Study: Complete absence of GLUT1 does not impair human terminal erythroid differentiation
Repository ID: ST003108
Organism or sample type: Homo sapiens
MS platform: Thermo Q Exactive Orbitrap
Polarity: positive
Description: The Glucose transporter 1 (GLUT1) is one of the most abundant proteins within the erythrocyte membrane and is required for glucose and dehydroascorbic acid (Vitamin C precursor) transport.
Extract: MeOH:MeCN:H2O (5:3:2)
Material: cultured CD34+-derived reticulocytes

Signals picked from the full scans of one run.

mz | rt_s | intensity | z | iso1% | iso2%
126.1027 | 216 | 1.3e5 | - | - | -
98.0718 | 216 | 1.2e5 | - | - | -
122.0714 | 216 | 1.1e5 | - | - | -
82.0532 | 216 | 1.1e5 | - | - | -
110.0716 | 216 | 7.1e4 | - | - | -
136.0869 | 216 | 6.4e4 | - | - | -
97.0765 | 216 | 6.1e4 | - | - | -
153.1133 | 216 | 5.8e4 | - | - | -
95.0609 | 216 | 5.3e4 | - | - | -
137.0821 | 216 | 5.0e4 | - | - | -
124.0507 | 216 | 4.8e4 | - | - | -
96.0562 | 216 | 4.4e4 | - | - | -
109.0764 | 216 | 4.3e4 | - | - | -
138.0661 | 216 | 4.3e4 | - | - | -
138.1025 | 216 | 3.8e4 | - | - | -
112.0509 | 216 | 3.7e4 | - | - | -
68.0503 | 216 | 3.5e4 | - | - | -
71.0612 | 216 | 3.4e4 | - | - | -
151.0976 | 216 | 3.4e4 | - | - | -
148.0868 | 216 | 3.1e4 | - | - | -
155.1289 | 216 | 3.0e4 | - | - | -
121.0636 | 216 | 3.0e4 | - | - | -
120.0558 | 216 | 2.9e4 | - | - | -
161.0821 | 216 | 2.9e4 | - | - | -
150.1025 | 216 | 2.6e4 | - | - | -
135.0790 | 216 | 2.4e4 | - | - | -
123.0918 | 216 | 2.1e4 | - | - | -
152.0817 | 216 | 2.1e4 | - | - | -
125.1074 | 216 | 2.1e4 | - | - | -
96.0687 | 216 | 2.0e4 | - | - | -
152.1181 | 216 | 2.0e4 | - | - | -
108.0560 | 216 | 1.9e4 | - | - | -
75.0561 | 216 | 1.7e4 | - | - | -
114.0747 | 216 | 1.7e4 | - | - | -
134.0712 | 216 | 1.7e4 | - | - | -
197.1031 | 216 | 1.6e4 | - | - | -
177.1134 | 216 | 1.6e4 | - | - | -
160.0742 | 216 | 1.6e4 | - | - | -
165.0770 | 216 | 1.5e4 | - | - | -
169.1446 | 216 | 1.5e4 | - | - | -
139.0738 | 216 | 1.4e4 | - | - | -
94.0531 | 216 | 1.3e4 | - | - | -
114.0665 | 216 | 9.7e3 | - | - | -
115.0868 | 216 | 8.7e3 | - | - | -
139.0498 | 216 | 5.6e3 | - | - | -
150.9322 | 216 | 5.5e3 | - | - | -
117.1389 | 216 | 5.3e3 | - | - | -
87.0923 | 216 | 1.0e5 | - | - | -
128.1183 | 216 | 6.6e4 | - | - | -
70.0660 | 216 | 3.3e4 | - | - | -
167.1290 | 216 | 3.1e4 | - | - | -
74.0608 | 216 | 2.4e4 | - | - | -
76.0401 | 216 | 2.4e4 | - | - | -
114.1029 | 216 | 1.8e4 | - | - | -
115.0505 | 216 | 1.6e4 | - | - | -
84.0563 | 216 | 1.5e4 | - | - | -
154.0973 | 216 | 1.4e4 | - | - | -
140.9034 | 216 | 1.2e4 | - | - | -
97.0401 | 216 | 8.0e3 | - | - | -
137.1073 | 216 | 7.6e3 | - | - | -
129.1023 | 216 | 6.3e3 | - | - | -
146.1175 | 216 | 5.9e3 | - | - | -
168.1130 | 216 | 5.2e3 | - | - | -
393.2971 | 217 | 1.6e5 | 1 | 21 | -
371.3151 | 217 | 1.1e5 | 1 | 25 | -
416.3728 | 217 | 4.7e4 | 1 | 26 | -
138.9064 | 217 | 1.7e4 | - | - | -
388.3415 | 217 | 1.4e4 | - | - | -
185.0612 | 217 | 1.2e4 | - | - | -
409.2707 | 217 | 9.5e3 | - | - | -
259.1902 | 217 | 7.7e3 | - | - | -
198.8620 | 217 | 7.6e3 | - | - | -
473.3173 | 217 | 4.7e4 | 1 | 30 | -
518.3750 | 217 | 2.4e4 | - | - | -
495.2993 | 217 | 1.4e4 | - | - | -
852.2490 | 218 | 4.9e4 | 1 | 43 | 23
878.2811 | 218 | 1.5e4 | 1 | 68 | 49
835.2180 | 218 | 8.7e3 | 1 | 73 | -
248.0587 | 218 | 7.0e3 | - | - | -
274.8808 | 218 | 6.7e3 | - | - | -
748.6145 | 218 | 6.2e3 | - | - | -
876.5679 | 218 | 6.0e3 | - | - | -
433.2978 | 218 | 5.7e3 | - | - | -
611.1839 | 218 | 5.2e3 | - | - | -
850.2498 | 218 | 5.9e4 | - | - | -
851.2504 | 218 | 5.2e4 | - | - | -
684.2018 | 218 | 2.1e4 | 1 | 70 | 52
355.0694 | 218 | 1.6e4 | - | - | -
855.2040 | 218 | 1.0e4 | 1 | 74 | 69
812.5111 | 218 | 9.1e3 | - | - | -
259.1690 | 219 | 6.7e3 | - | - | -
224.9881 | 219 | 5.2e3 | - | - | -
179.0925 | 219 | 1.7e5 | - | - | -
111.0920 | 219 | 1.4e5 | - | - | -
122.0714 | 219 | 1.1e5 | - | - | -
87.0923 | 219 | 9.3e4 | - | - | -
110.0716 | 219 | 6.7e4 | - | - | -
128.1183 | 219 | 6.0e4 | - | - | -
151.0975 | 219 | 4.1e4 | - | - | -
194.1398 | 219 | 2.3e4 | - | - | -
121.0636 | 219 | 2.2e4 | - | - | -
101.1078 | 219 | 1.7e4 | - | - | -
192.1241 | 219 | 1.6e4 | - | - | -
74.0483 | 219 | 1.2e4 | - | - | -
181.1445 | 219 | 1.1e4 | - | - | -
494.4199 | 219 | 6.0e3 | - | - | -
449.3619 | 220 | 2.6e4 | 1 | 33 | -
471.3439 | 220 | 1.1e4 | - | - | -
796.5799 | 220 | 5.2e3 | - | - | -
559.4826 | 220 | 8.1e4 | 1 | 48 | -
581.4644 | 220 | 4.8e4 | 1 | 45 | -
604.5403 | 220 | 1.9e4 | 1 | 52 | -
423.3228 | 220 | 8.7e3 | - | - | -
385.3459 | 221 | 1.8e5 | 1 | 33 | 4
426.3723 | 221 | 1.9e4 | 1 | 34 | -
383.3302 | 221 | 1.8e4 | - | - | -
641.4778 | 221 | 1.5e4 | 1 | 64 | -
785.5758 | 221 | 1.4e4 | - | - | -
810.5253 | 221 | 1.4e4 | - | - | -
809.6643 | 221 | 1.2e4 | 1 | 60 | -
794.5295 | 221 | 1.1e4 | - | - | -
796.5438 | 221 | 8.7e3 | - | - | -
145.1010 | 221 | 7.9e3 | - | - | -
856.5712 | 221 | 7.0e3 | - | - | -
429.0881 | 221 | 6.5e3 | - | - | -
399.3076 | 221 | 6.3e3 | - | - | -
686.4355 | 221 | 5.9e3 | - | - | -
820.5458 | 221 | 5.7e3 | - | - | -
570.4565 | 221 | 5.3e3 | - | - | -
790.5328 | 222 | 2.2e4 | - | - | -
907.7709 | 222 | 8.3e3 | 1 | 69 | -
839.5601 | 222 | 6.8e3 | - | - | -
135.1168 | 222 | 5.8e3 | - | - | -
462.1457 | 222 | 1.8e5 | 1 | 39 | 27
445.1192 | 222 | 7.4e4 | 1 | 34 | 22
476.3282 | 222 | 1.6e4 | - | - | -
99.0557 | 223 | 2.7e5 | - | - | -
72.0690 | 223 | 2.2e5 | - | - | -
140.0817 | 223 | 2.0e5 | - | - | -
467.1013 | 223 | 1.6e5 | 1 | 37 | 23
163.0976 | 223 | 1.3e5 | - | - | -
123.0792 | 223 | 1.0e5 | - | - | -
98.0717 | 223 | 8.1e4 | - | - | -
82.0532 | 223 | 7.2e4 | - | - | -
415.1742 | 223 | 3.1e4 | - | - | -
96.0561 | 223 | 2.7e4 | - | - | -
96.0687 | 223 | 2.1e4 | - | - | -
479.3724 | 223 | 1.3e4 | - | - | -
117.0661 | 223 | 1.2e4 | - | - | -
87.0559 | 223 | 1.1e4 | - | - | -
471.2370 | 223 | 1.0e4 | - | - | -
504.3588 | 223 | 1.0e4 | - | - | -
97.0639 | 223 | 7.7e3 | - | - | -
962.6697 | 223 | 5.4e4 | 1 | 62 | -
118.1228 | 223 | 4.9e4 | - | - | -
90.0920 | 223 | 1.9e4 | - | - | -
116.0820 | 223 | 1.7e4 | - | - | -
318.1667 | 223 | 1.5e4 | - | - | -
315.1670 | 223 | 1.4e4 | - | - | -
127.0867 | 223 | 1.4e4 | - | - | -
132.9872 | 223 | 9.4e3 | - | - | -
101.0714 | 224 | 2.2e5 | - | - | -
131.9617 | 224 | 2.0e5 | - | - | -
184.8887 | 224 | 2.0e5 | - | - | -
353.2190 | 224 | 1.8e5 | - | - | -
218.9194 | 224 | 1.6e5 | - | - | -
128.1434 | 224 | 1.5e5 | - | - | -
362.9255 | 224 | 1.5e5 | - | - | -
130.1590 | 224 | 1.4e5 | - | - | -
242.9251 | 224 | 1.4e5 | - | - | -
105.9541 | 224 | 1.4e5 | - | - | -
430.9130 | 224 | 1.4e5 | - | - | -
82.9456 | 224 | 1.2e5 | - | - | -
330.2030 | 224 | 1.2e5 | 1 | 17 | -
171.1853 | 224 | 1.2e5 | 1 | 11 | -
206.1398 | 224 | 1.1e5 | - | - | -
289.1765 | 224 | 1.0e5 | - | - | -
107.9671 | 224 | 9.9e4 | - | - | -
162.9067 | 224 | 9.9e4 | - | - | -
133.9599 | 224 | 9.8e4 | - | - | -
252.8759 | 224 | 9.4e4 | - | - | -
194.1173 | 224 | 8.5e4 | - | - | -
213.1094 | 224 | 8.0e4 | - | - | -
352.8968 | 224 | 7.6e4 | - | - | -
112.1124 | 224 | 7.0e4 | - | - | -
150.1276 | 224 | 6.9e4 | - | - | -
243.9413 | 224 | 6.8e4 | - | - | -
420.8841 | 224 | 6.8e4 | - | - | -
294.9383 | 224 | 6.7e4 | - | - | -
288.1925 | 224 | 6.6e4 | - | - | -
88.1127 | 224 | 6.5e4 | - | - | -
178.1224 | 224 | 6.4e4 | - | - | -
207.1238 | 224 | 5.6e4 | - | - | -
498.9002 | 224 | 5.4e4 | - | - | -
115.1232 | 224 | 5.3e4 | - | - | -
248.1633 | 224 | 5.1e4 | - | - | -
122.0965 | 224 | 4.9e4 | - | - | -
206.8936 | 224 | 4.9e4 | - | - | -
190.9016 | 224 | 4.7e4 | - | - | -
320.8631 | 224 | 4.5e4 | - | - | -
148.9352 | 224 | 4.1e4 | - | - | -
158.1538 | 224 | 4.1e4 | - | - | -
204.0977 | 224 | 4.0e4 | - | - | -
242.8472 | 224 | 4.0e4 | - | - | -
258.1458 | 224 | 3.8e4 | - | - | -
141.0657 | 224 | 3.7e4 | - | - | -
116.1436 | 224 | 3.5e4 | - | - | -
135.0028 | 224 | 3.1e4 | - | - | -
180.1017 | 224 | 2.9e4 | - | - | -
182.1901 | 224 | 2.8e4 | - | - | -
136.1120 | 224 | 2.8e4 | - | - | -
185.8888 | 224 | 2.7e4 | - | - | -
410.8554 | 224 | 2.7e4 | - | - | -
86.0970 | 224 | 2.6e4 | - | - | -
88.0763 | 224 | 2.6e4 | - | - | -
139.1228 | 224 | 2.6e4 | - | - | -
116.1072 | 224 | 2.5e4 | - | - | -
208.8907 | 224 | 2.5e4 | - | - | -
141.1023 | 224 | 2.4e4 | - | - | -
172.0941 | 224 | 2.4e4 | - | - | -
155.1541 | 224 | 2.3e4 | - | - | -
342.8681 | 224 | 2.3e4 | - | - | -
225.1346 | 224 | 2.3e4 | - | - | -
194.1538 | 224 | 2.0e4 | - | - | -
270.9772 | 224 | 2.0e4 | - | - | -
141.1385 | 224 | 2.0e4 | - | - | -
182.1173 | 224 | 1.9e4 | - | - | -
129.1023 | 224 | 1.9e4 | - | - | -
213.0867 | 224 | 1.8e4 | - | - | -
147.9772 | 224 | 1.7e4 | - | - | -
125.0842 | 224 | 1.7e4 | - | - | -
276.1186 | 224 | 1.7e4 | - | - | -
739.5068 | 224 | 1.6e4 | - | - | -
342.2632 | 224 | 1.4e4 | - | - | -
150.9321 | 224 | 1.4e4 | - | - | -
257.1676 | 224 | 1.2e4 | - | - | -
163.9068 | 224 | 1.2e4 | - | - | -
276.1563 | 224 | 1.1e4 | - | - | -
241.2032 | 224 | 2.6e5 | - | - | -
173.2011 | 224 | 2.0e5 | - | - | -
312.1925 | 224 | 1.6e5 | - | - | -
189.1132 | 224 | 1.5e5 | - | - | -
249.9147 | 224 | 1.1e5 | - | - | -
115.5739 | 224 | 1.1e5 | - | - | -
166.0973 | 224 | 7.3e4 | - | - | -
232.8963 | 224 | 5.9e4 | - | - | -
277.9096 | 224 | 5.8e4 | - | - | -
702.2123 | 224 | 5.8e4 | 1 | 52 | 51
148.0867 | 224 | 5.3e4 | - | - | -
271.1661 | 224 | 5.2e4 | - | - | -
125.0710 | 224 | 5.0e4 | - | - | -
106.9509 | 224 | 4.5e4 | - | - | -
96.9223 | 224 | 3.9e4 | - | - | -
174.9378 | 224 | 3.6e4 | - | - | -
295.1660 | 224 | 3.2e4 | - | - | -
751.5453 | 224 | 2.8e4 | - | - | -
201.2322 | 224 | 2.3e4 | - | - | -
148.0966 | 224 | 2.1e4 | - | - | -
177.1132 | 224 | 2.0e4 | - | - | -
254.1395 | 224 | 1.8e4 | - | - | -
769.5543 | 224 | 1.6e4 | - | - | -
792.5509 | 224 | 1.6e4 | - | - | -
135.0665 | 224 | 1.4e4 | - | - | -
707.1677 | 224 | 1.3e4 | - | - | -
117.1388 | 224 | 1.4e5 | - | - | -
72.0816 | 224 | 4.4e4 | - | - | -
402.2375 | 224 | 2.7e4 | - | - | -
119.0898 | 224 | 2.5e4 | - | - | -
261.0876 | 224 | 2.0e4 | - | - | -
522.3548 | 224 | 1.4e4 | - | - | -
762.5905 | 225 | 4.8e4 | - | - | -
92.0044 | 225 | 1.7e5 | - | - | -
173.0671 | 225 | 1.3e5 | - | - | -
169.0456 | 225 | 1.1e5 | - | - | -
80.0502 | 225 | 8.7e4 | - | - | -
357.8760 | 225 | 8.5e4 | - | - | -
359.8767 | 225 | 8.2e4 | - | - | -
257.9389 | 225 | 7.9e4 | - | - | -
128.0194 | 225 | 6.3e4 | - | - | -
103.0508 | 225 | 5.7e4 | - | - | -
343.9236 | 225 | 4.9e4 | - | - | -
332.9167 | 226 | 2.7e5 | - | - | -
132.0406 | 226 | 2.3e5 | - | - | -
74.5313 | 226 | 2.3e5 | - | - | -
334.9109 | 226 | 2.1e5 | - | - | -
127.9677 | 226 | 2.0e5 | - | - | -
166.9883 | 226 | 1.6e5 | - | - | -
147.9518 | 226 | 1.1e5 | - | - | -
101.0105 | 226 | 1.1e5 | - | - | -
74.0342 | 226 | 9.3e4 | - | - | -
857.2676 | 226 | 9.2e4 | - | - | -
114.9565 | 226 | 9.0e4 | - | - | -
295.8812 | 226 | 8.8e4 | - | - | -
102.9547 | 226 | 8.8e4 | - | - | -
83.5365 | 226 | 7.9e4 | - | - | -
250.8630 | 226 | 7.7e4 | - | - | -
290.8863 | 226 | 7.4e4 | - | - | -
252.8583 | 226 | 6.5e4 | - | - | -
298.9654 | 226 | 6.4e4 | - | - | -
180.0064 | 226 | 6.3e4 | - | - | -
128.9575 | 226 | 6.2e4 | - | - | -
163.9648 | 226 | 5.6e4 | - | - | -
296.9650 | 226 | 5.2e4 | - | - | -
283.8562 | 226 | 4.9e4 | - | - | -
113.5186 | 226 | 2.3e5 | - | - | -
162.9934 | 226 | 2.1e5 | - | - | -
94.5472 | 226 | 2.1e5 | - | - | -
239.1056 | 226 | 2.0e5 | - | - | -
169.9837 | 226 | 1.9e5 | - | - | -
215.9834 | 226 | 1.9e5 | - | - | -
82.0229 | 226 | 1.9e5 | - | - | -
211.0101 | 226 | 1.8e5 | - | - | -
208.0150 | 226 | 1.8e5 | - | - | -
144.9567 | 226 | 1.5e5 | - | - | -
478.3286 | 226 | 1.3e5 | - | - | -
118.0282 | 226 | 1.2e5 | - | - | -
135.9254 | 226 | 1.2e5 | - | - | -
202.9958 | 226 | 1.2e5 | - | - | -
182.0220 | 226 | 1.1e5 | - | - | -
324.8827 | 226 | 1.1e5 | - | - | -
99.9696 | 226 | 1.0e5 | - | - | -
204.0201 | 226 | 1.0e5 | - | - | -
255.9385 | 226 | 9.7e4 | - | - | -
354.9314 | 226 | 9.2e4 | - | - | -
166.9986 | 226 | 8.8e4 | - | - | -
178.0060 | 226 | 8.2e4 | - | - | -
336.9072 | 226 | 7.3e4 | - | - | -
130.9604 | 226 | 6.8e4 | - | - | -
83.0381 | 226 | 6.8e4 | - | - | -
164.0667 | 226 | 6.6e4 | - | - | -
811.6671 | 226 | 6.2e4 | - | - | -
142.9803 | 226 | 6.1e4 | - | - | -
127.9754 | 226 | 5.7e4 | - | - | -
137.9983 | 226 | 5.3e4 | - | - | -
302.8971 | 226 | 5.1e4 | - | - | -
114.9803 | 226 | 5.1e4 | - | - | -
594.3755 | 226 | 4.9e4 | - | - | -
466.3285 | 226 | 4.7e4 | - | - | -
70.4951 | 226 | 3.9e4 | - | - | -
112.5167 | 226 | 2.5e5 | - | - | -
185.9831 | 226 | 2.4e5 | - | - | -
93.5038 | 226 | 2.1e5 | - | - | -
228.0072 | 226 | 1.9e5 | - | - | -
74.0330 | 226 | 1.6e5 | - | - | -
271.9160 | 226 | 1.6e5 | - | - | -
382.2710 | 226 | 1.5e5 | - | - | -
133.5300 | 226 | 1.3e5 | - | - | -
224.9878 | 226 | 1.2e5 | - | - | -
217.9791 | 226 | 1.2e5 | - | - | -
273.9164 | 226 | 1.1e5 | - | - | -
84.9951 | 226 | 1.1e5 | - | - | -
315.9288 | 226 | 1.0e5 | - | - | -
104.0307 | 226 | 9.6e4 | - | - | -
82.0145 | 226 | 9.0e4 | - | - | -
190.9781 | 226 | 8.9e4 | - | - | -
779.5157 | 226 | 8.8e4 | - | - | -
274.9021 | 226 | 8.1e4 | - | - | -
316.8497 | 226 | 8.0e4 | - | - | -
184.0014 | 226 | 7.9e4 | - | - | -
187.9807 | 226 | 7.9e4 | - | - | -
83.5177 | 226 | 7.3e4 | - | - | -
93.0056 | 226 | 7.2e4 | - | - | -
171.9592 | 226 | 7.1e4 | - | - | -
172.9905 | 226 | 6.2e4 | - | - | -
198.0170 | 226 | 6.1e4 | - | - | -
171.9836 | 226 | 5.8e4 | - | - | -
213.0099 | 226 | 5.5e4 | - | - | -
524.3700 | 226 | 5.5e4 | - | - | -
139.0177 | 226 | 5.2e4 | - | - | -
219.9756 | 226 | 5.0e4 | - | - | -
326.8786 | 226 | 4.8e4 | - | - | -
168.9864 | 226 | 4.6e4 | - | - | -
100.0116 | 227 | 2.4e5 | - | - | -
141.9514 | 227 | 2.2e5 | - | - | -
150.9957 | 227 | 2.0e5 | - | - | -
101.0121 | 227 | 1.4e5 | - | - | -
108.5232 | 227 | 1.1e5 | - | - | -
407.7550 | 227 | 1.1e5 | - | - | -
138.9568 | 227 | 9.9e4 | - | - | -
191.0142 | 227 | 8.3e4 | - | - | -
131.0214 | 227 | 8.2e4 | - | - | -
788.6138 | 227 | 7.7e4 | - | - | -
221.9936 | 227 | 7.2e4 | - | - | -
146.1650 | 227 | 5.7e4 | - | - | -
71.9910 | 227 | 5.2e4 | - | - | -
122.5473 | 227 | 2.4e5 | - | - | -
317.6594 | 227 | 1.7e5 | - | - | -
135.9274 | 227 | 9.9e4 | - | - | -
133.0331 | 227 | 7.9e4 | - | - | -
96.0113 | 227 | 7.5e4 | - | - | -
271.8939 | 227 | 7.4e4 | - | - | -
114.5185 | 227 | 6.9e4 | - | - | -
129.5245 | 227 | 6.9e4 | - | - | -
701.5579 | 227 | 5.8e4 | - | - | -
276.6331 | 227 | 5.0e4 | - | - | -
199.0006 | 227 | 4.2e4 | - | - | -
298.1434 | 227 | 1.6e5 | - | - | -
151.9797 | 227 | 1.5e5 | - | - | -
248.8623 | 227 | 1.2e5 | - | - | -
184.0731 | 227 | 9.9e4 | - | - | -
